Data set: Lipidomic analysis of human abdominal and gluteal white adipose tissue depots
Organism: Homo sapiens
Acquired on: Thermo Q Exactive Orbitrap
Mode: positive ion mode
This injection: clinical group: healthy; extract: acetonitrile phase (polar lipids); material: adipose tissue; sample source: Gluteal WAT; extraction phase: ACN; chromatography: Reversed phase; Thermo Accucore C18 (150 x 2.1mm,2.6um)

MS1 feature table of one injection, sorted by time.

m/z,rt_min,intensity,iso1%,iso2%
530.5162,13.30,9.2e4,-,-
850.6715,13.34,1.2e5,-,-
356.9103,13.34,8.3e4,-,-
306.8524,13.34,7.5e4,-,-
409.2727,13.34,6.1e4,-,-
356.3897,13.34,5.7e4,-,-
492.8858,13.34,5.5e4,-,-
291.1954,13.34,5.5e4,-,-
986.7236,13.39,4.3e5,63,-
846.6242,13.39,3.2e5,52,-
593.9457,13.39,6.4e4,-,-
464.8957,13.39,6.0e4,-,-
253.1805,13.39,5.6e4,-,-
822.6374,13.43,8.8e4,-,-
868.6058,13.43,8.5e4,-,-
350.9880,13.43,5.4e4,-,-
802.6337,13.48,2.5e5,50,-
819.1916,13.48,1.4e5,67,-
290.8672,13.48,1.1e5,-,-
426.8428,13.48,8.1e4,-,-
360.1513,13.48,5.8e4,-,-
603.5237,13.53,4.1e5,38,-
300.8960,13.53,2.4e5,-,-
596.6108,13.53,1.7e5,-,-
818.1905,13.53,1.5e5,-,-
756.6367,13.53,1.2e5,-,-
504.8611,13.53,1.1e5,-,-
626.8466,13.53,6.3e4,-,-
385.8738,13.53,6.3e4,-,-
421.3363,13.53,5.7e4,-,-
561.1115,13.53,5.2e4,-,-
638.5738,13.57,4.8e5,42,-
643.5292,13.57,4.3e5,40,-
698.5944,13.57,1.6e5,40,-
317.8862,13.57,7.2e4,-,-
1108.7753,13.62,2.3e5,62,-
662.5736,13.62,1.7e5,-,-
667.5291,13.62,1.4e5,-,-
762.6562,13.62,1.3e5,-,-
339.2899,13.62,1.2e5,-,-
962.7232,13.66,2.1e5,55,-
802.5753,13.66,1.6e5,-,-
826.6667,13.66,1.2e5,-,-
805.6814,13.66,1.1e5,-,-
577.5201,13.66,8.8e4,-,-
774.5413,13.71,3.7e5,46,-
795.6392,13.71,3.0e5,44,-
824.6551,13.71,1.5e5,55,-
842.5275,13.71,1.3e5,-,-
358.8547,13.71,9.3e4,-,-
821.6526,13.76,3.9e5,52,-
659.4838,13.76,8.7e4,-,-
889.6400,13.76,7.0e4,-,-
591.4977,13.80,3.0e5,37,-
655.5726,13.80,8.7e4,-,-
521.9935,13.80,7.0e4,-,-
571.9326,13.80,6.3e4,-,-
551.5047,13.80,5.7e4,-,-
628.5528,13.84,5.1e5,38,-
633.5086,13.84,3.2e5,45,-
775.6403,13.84,1.9e5,-,-
659.5236,13.84,1.3e5,-,-
704.5549,13.84,8.8e4,-,-
572.8489,13.84,7.8e4,-,-
876.8033,13.84,5.7e4,-,-
996.3120,13.89,3.0e5,94,84
657.5874,13.89,6.5e4,-,-
561.1110,13.89,6.1e4,-,-
903.6559,13.94,3.1e5,53,-
748.6226,13.94,2.9e5,49,-
756.5922,13.94,2.4e5,62,-
971.6452,13.94,1.2e5,-,-
839.6824,13.94,1.1e5,-,-
893.6266,13.94,8.0e4,-,-
1039.6311,13.94,6.6e4,-,-
481.4742,13.98,3.0e5,-,-
526.3627,13.98,6.8e4,-,-
340.3946,13.98,5.1e4,-,-
946.7224,14.02,5.3e5,59,-
968.7030,14.02,2.0e5,-,-
646.6151,14.02,2.0e5,-,-
668.5976,14.02,1.9e5,-,-
726.6255,14.02,9.5e4,-,-
970.7290,14.07,4.5e5,58,28
330.2645,14.07,7.2e4,-,-
548.8300,14.07,5.6e4,-,-
372.1670,14.07,5.3e4,-,-
436.8719,14.11,1.5e5,-,-
787.8415,14.11,5.1e4,-,-
301.9010,14.11,4.9e4,-,-
816.6490,14.16,3.4e5,51,-
654.5688,14.16,1.8e5,-,-
797.6271,14.16,1.7e5,-,-
792.6731,14.16,1.3e5,-,-
494.8312,14.16,6.6e4,-,-
330.0092,14.16,5.1e4,-,-
439.8729,14.20,5.8e4,-,-
291.1954,14.20,5.4e4,-,-
766.6569,14.25,1.4e5,49,-
370.2958,14.25,5.5e4,-,-
849.6834,14.30,9.1e4,-,-
775.6692,14.30,6.5e4,-,-
475.3110,14.30,5.7e4,-,-
909.7183,14.30,5.4e4,-,-
270.2149,14.30,5.4e4,-,-
298.2464,14.30,5.1e4,-,-
774.6026,14.34,1.4e5,56,-
457.2743,14.34,7.2e4,-,-
946.7265,14.39,2.7e5,-,-
701.4110,14.39,2.0e5,41,-
680.5833,14.39,1.8e5,-,-
685.5387,14.39,1.5e5,-,-
894.6309,14.39,1.4e5,55,-
681.4216,14.39,1.3e5,-,-
740.6411,14.39,1.3e5,60,-
791.6364,14.39,1.1e5,-,-
867.6099,14.39,1.0e5,-,-
816.5702,14.39,9.3e4,-,-
593.9453,14.39,7.2e4,-,-
1081.6041,14.39,7.0e4,-,-
371.1022,14.39,5.2e4,-,-
877.6397,14.43,5.0e5,55,-
945.6271,14.43,1.8e5,59,-
787.7310,14.43,1.1e5,-,-
1013.6148,14.43,8.1e4,-,-
363.2287,14.43,7.1e4,-,-
294.2412,14.43,6.8e4,-,-
300.2177,14.43,5.4e4,-,-
620.5997,14.48,1.5e5,-,-
521.9933,14.48,6.4e4,-,-
838.6809,14.48,6.0e4,-,-
848.7701,14.48,5.8e4,-,-
363.2531,14.48,5.5e4,-,-
817.7075,14.52,7.4e4,-,-
409.2726,14.52,5.5e4,-,-
453.3993,14.57,5.6e4,-,-
615.9591,14.57,5.5e4,-,-
782.5855,14.61,3.0e5,-,-
784.6681,14.61,2.5e5,-,-
787.5431,14.61,2.2e5,-,-
765.5580,14.61,2.1e5,-,-
806.6502,14.61,1.9e5,-,-
260.9931,14.61,1.2e5,-,-
874.6568,14.66,6.5e4,-,-
960.7384,14.70,1.3e5,-,-
483.9825,14.70,8.9e4,-,-
878.7032,14.70,8.8e4,-,-
360.1513,14.70,6.4e4,-,-
372.1670,14.70,5.6e4,-,-
363.9307,14.75,5.8e4,-,-
505.3914,14.75,5.6e4,-,-
370.2959,14.75,5.3e4,-,-
584.5268,14.79,5.6e4,-,-
502.4116,14.79,5.3e4,-,-
291.1953,14.84,5.4e4,-,-
550.4186,14.84,5.2e4,-,-
492.8857,14.84,5.0e4,-,-
549.9192,14.84,4.5e4,-,-
255.1961,14.84,4.5e4,-,-
1136.8067,14.88,1.8e5,87,-
659.9853,14.88,5.1e4,-,-
298.2464,14.88,5.0e4,-,-
782.5711,14.92,7.3e4,-,-
724.9682,14.92,7.0e4,-,-
557.4466,14.92,6.0e4,-,-
408.9198,14.97,7.0e4,-,-
571.9326,14.97,6.5e4,-,-
368.8836,15.02,1.8e5,-,-
508.5468,15.02,8.6e4,-,-
791.6918,15.02,8.3e4,-,-
459.3033,15.02,6.0e4,-,-
333.3353,15.02,4.6e4,-,-
758.6077,15.06,1.4e5,-,-
854.7018,15.06,7.9e4,-,-
371.1022,15.06,7.0e4,-,-
833.7126,15.06,6.7e4,-,-
623.3057,15.06,5.4e4,-,-
295.2125,15.06,5.2e4,-,-
638.6576,15.10,4.5e5,43,-
631.5555,15.10,1.3e5,-,-
470.3340,15.10,5.0e4,-,-
891.6560,15.15,1.5e5,56,-
661.5398,15.15,1.5e5,45,-
272.9451,15.15,1.3e5,-,-
526.3629,15.15,7.3e4,-,-
299.2225,15.15,6.0e4,-,-
396.9079,15.15,5.5e4,-,-
255.1962,15.15,5.1e4,-,-
356.3897,15.15,5.0e4,-,-
852.6869,15.19,5.7e4,-,-
746.5663,15.19,5.4e4,-,-
619.5290,15.24,2.1e5,-,-
385.8739,15.24,5.9e4,-,-
505.3914,15.24,5.8e4,-,-
306.2434,15.24,5.4e4,-,-
688.5234,15.24,5.1e4,-,-
481.2852,15.24,5.0e4,-,-
479.1077,15.24,5.0e4,-,-
562.8196,15.24,4.8e4,-,-
974.7531,15.28,1.8e5,60,-
798.6838,15.28,8.7e4,-,-
614.5740,15.28,8.0e4,-,-
340.3946,15.28,5.5e4,-,-
287.2224,15.28,5.3e4,-,-
648.6307,15.37,1.0e5,-,-
532.8835,15.37,5.1e4,-,-
708.6158,15.42,1.5e5,-,-
713.5714,15.42,1.1e5,-,-
841.7209,15.42,1.1e5,-,-
389.2553,15.42,4.7e4,-,-
483.6480,15.46,9.9e4,-,-
267.1583,15.46,4.7e4,-,-
682.6002,15.55,3.2e5,46,-
687.5555,15.55,2.0e5,-,-
537.5732,15.55,2.0e5,-,-
710.6303,15.55,6.0e4,-,-
601.5244,15.55,5.7e4,-,-
750.7956,15.55,5.2e4,-,-
460.9257,15.55,4.7e4,-,-
615.9590,15.60,5.2e4,-,-
293.1739,15.60,4.8e4,-,-
295.2125,15.69,5.2e4,-,-
504.3216,15.69,5.2e4,-,-
427.2465,15.69,5.2e4,-,-
270.3163,15.69,4.6e4,-,-
787.5400,15.73,4.3e5,45,-
782.5849,15.73,4.1e5,47,21
656.5837,15.73,2.3e5,42,-
692.6571,15.73,9.7e4,-,-
725.4700,15.73,4.9e4,-,-
402.3586,15.73,4.7e4,-,-
644.5972,15.78,1.2e5,-,-
973.6591,15.78,7.7e4,-,-
470.3338,15.78,5.2e4,-,-
415.1068,15.78,4.8e4,-,-
905.6703,15.82,1.9e5,51,-
622.6148,15.82,1.2e5,-,-
426.2190,15.82,4.6e4,-,-
812.7012,15.87,1.4e5,-,-
453.1670,15.87,4.9e4,-,-
306.2433,15.91,6.0e4,-,-
659.9852,15.91,5.9e4,-,-
698.5948,15.91,5.4e4,-,-
571.9327,15.96,6.6e4,-,-
307.1905,15.96,4.9e4,-,-
507.8608,16.00,5.4e4,-,-
300.2178,16.00,5.3e4,-,-
582.8642,16.00,5.1e4,-,-
396.9077,16.00,4.7e4,-,-
328.2571,16.00,4.7e4,-,-
453.8629,16.00,4.5e4,-,-
839.7533,16.05,4.9e4,-,-
476.3093,16.09,5.0e4,-,-
670.5635,16.09,4.8e4,-,-
252.0507,16.09,4.1e4,-,-
880.7611,16.14,6.0e4,-,-
492.8857,16.14,4.5e4,-,-
829.7180,16.18,4.9e5,51,15
773.5487,16.18,7.1e4,-,-
283.2269,16.18,5.3e4,-,-
980.2806,16.23,5.8e5,99,97
721.6127,16.23,2.4e5,-,-
743.5954,16.23,1.7e5,-,-
862.7520,16.23,5.7e4,-,-
672.5267,16.23,4.5e4,-,-
527.4057,16.27,5.9e4,-,-
267.1587,16.27,4.9e4,-,-
906.8276,16.27,4.9e4,-,-
601.5244,16.36,6.0e4,-,-
402.3588,16.36,4.7e4,-,-
341.2330,16.41,5.5e4,-,-
255.9787,16.41,4.9e4,-,-
251.1642,16.41,4.8e4,-,-
340.3946,16.41,4.7e4,-,-
446.3487,16.41,4.3e4,-,-
314.2779,16.45,5.4e4,-,-
356.3896,16.45,5.2e4,-,-
684.6152,16.50,1.5e5,43,-
689.5708,16.50,1.1e5,46,-
453.1670,16.50,5.1e4,-,-
615.9591,16.54,5.9e4,-,-
888.7672,16.54,5.1e4,-,-
576.5368,16.54,5.0e4,-,-
550.4184,16.54,4.4e4,-,-
269.1754,16.54,4.0e4,-,-
736.6467,16.59,1.9e5,48,-
715.5867,16.59,1.6e5,39,-
741.6026,16.59,1.4e5,51,-
457.2744,16.59,5.7e4,-,-
710.6310,16.63,2.0e5,46,-
647.5603,16.63,1.7e5,-,-
385.1791,16.68,1.1e5,-,-
481.2855,16.68,5.4e4,-,-
682.3646,16.68,4.3e4,-,-
767.6180,16.72,8.6e4,-,-
532.8832,16.72,5.7e4,-,-
538.5402,16.72,4.5e4,-,-
762.6623,16.77,9.9e4,56,-
575.8487,16.77,5.0e4,-,-
703.5812,16.77,5.0e4,-,-
476.9070,16.77,4.9e4,-,-
333.3352,16.81,4.5e4,-,-
505.3911,16.85,5.3e4,-,-
453.1670,16.85,4.7e4,-,-
565.6041,16.95,1.9e5,-,-
587.5857,16.95,8.9e4,-,-
855.8307,16.95,5.2e4,-,-
582.8640,16.95,5.1e4,-,-
396.9078,16.95,4.9e4,-,-
825.7750,16.95,4.7e4,-,-
255.9786,16.95,4.7e4,-,-
578.0411,16.99,6.1e4,-,-
729.6022,16.99,6.0e4,-,-
295.2126,16.99,5.5e4,-,-
255.1961,16.99,5.2e4,-,-
390.3226,16.99,5.2e4,-,-
891.7861,16.99,4.6e4,-,-
699.7978,16.99,4.4e4,-,-
737.5753,17.03,2.1e5,-,-
672.6282,17.03,1.0e5,-,-
650.6466,17.03,1.0e5,-,-
755.6200,17.03,5.4e4,-,-
601.4724,17.03,4.6e4,-,-
670.5639,17.03,4.6e4,-,-
732.6188,17.08,1.8e5,-,-
724.6466,17.08,7.4e4,-,-
698.6298,17.13,6.3e4,-,-
270.2150,17.17,5.6e4,-,-
640.8356,17.17,4.7e4,-,-
453.1671,17.26,5.1e4,-,-
264.9288,17.26,4.5e4,-,-
294.2412,17.30,5.2e4,-,-
409.2727,17.35,5.4e4,-,-
464.8955,17.39,7.1e4,-,-
557.4464,17.39,7.0e4,-,-
906.8275,17.39,5.4e4,-,-
307.1905,17.39,4.4e4,-,-
698.5945,17.44,5.2e4,-,-
672.5266,17.44,5.2e4,-,-
363.2942,17.44,4.3e4,-,-
553.3916,17.44,4.2e4,-,-
738.6622,17.48,2.6e5,51,-
743.6176,17.48,2.3e5,42,-
895.7392,17.48,5.7e4,-,-
825.7750,17.48,5.3e4,-,-
688.5226,17.48,4.1e4,-,-
790.6937,17.52,2.8e5,62,22
795.6492,17.52,2.7e5,52,-
478.1796,17.52,5.9e4,-,-
845.8011,17.52,5.8e4,-,-
432.3331,17.52,5.7e4,-,-
427.2463,17.52,5.4e4,-,-
516.3915,17.52,5.0e4,-,-
360.1510,17.52,4.7e4,-,-
461.3650,17.52,4.4e4,-,-
280.2357,17.52,4.1e4,-,-
712.6465,17.57,1.9e5,47,-
717.6019,17.57,1.6e5,49,-
282.2798,17.57,4.7e4,-,-
764.6779,17.61,2.9e5,61,18
769.6333,17.61,2.8e5,47,-
821.6648,17.61,1.8e5,51,-
740.6711,17.61,4.8e4,-,-
400.8286,17.66,4.1e4,-,-
878.7456,17.70,5.4e4,-,-
724.9681,17.70,5.3e4,-,-
842.7261,17.75,1.3e5,58,-
847.6802,17.75,1.1e5,58,-
885.6741,17.75,1.0e5,-,-
445.6371,17.75,5.0e4,-,-
333.3352,17.79,5.0e4,-,-
429.8445,17.79,5.0e4,-,-
356.3893,17.83,4.9e4,-,-
550.4179,17.83,4.9e4,-,-
406.9537,17.83,4.9e4,-,-
1128.3190,17.88,5.2e5,101,99
868.7428,17.88,1.2e5,-,-
873.6963,17.88,1.0e5,-,-
731.6177,17.88,6.9e4,-,-
372.1670,17.88,6.2e4,-,-
470.3337,17.88,6.0e4,-,-
575.1267,17.92,4.9e4,-,-
578.3750,17.97,7.0e4,-,-
752.6778,18.01,1.2e5,60,-
758.6365,18.01,5.8e4,-,-
481.2853,18.01,5.0e4,-,-
613.5612,18.01,4.7e4,-,-
328.2572,18.01,4.6e4,-,-
483.3428,18.01,4.6e4,-,-
701.4112,18.01,4.3e4,-,-
307.1906,18.06,4.7e4,-,-
264.9290,18.10,5.3e4,-,-
269.1753,18.10,5.0e4,-,-
270.3162,18.10,4.9e4,-,-
688.5230,18.10,4.3e4,-,-
300.2176,18.14,4.7e4,-,-
726.6622,18.23,7.1e4,-,-
494.8314,18.23,5.2e4,-,-
672.5269,18.23,4.9e4,-,-
761.2221,18.23,4.9e4,-,-
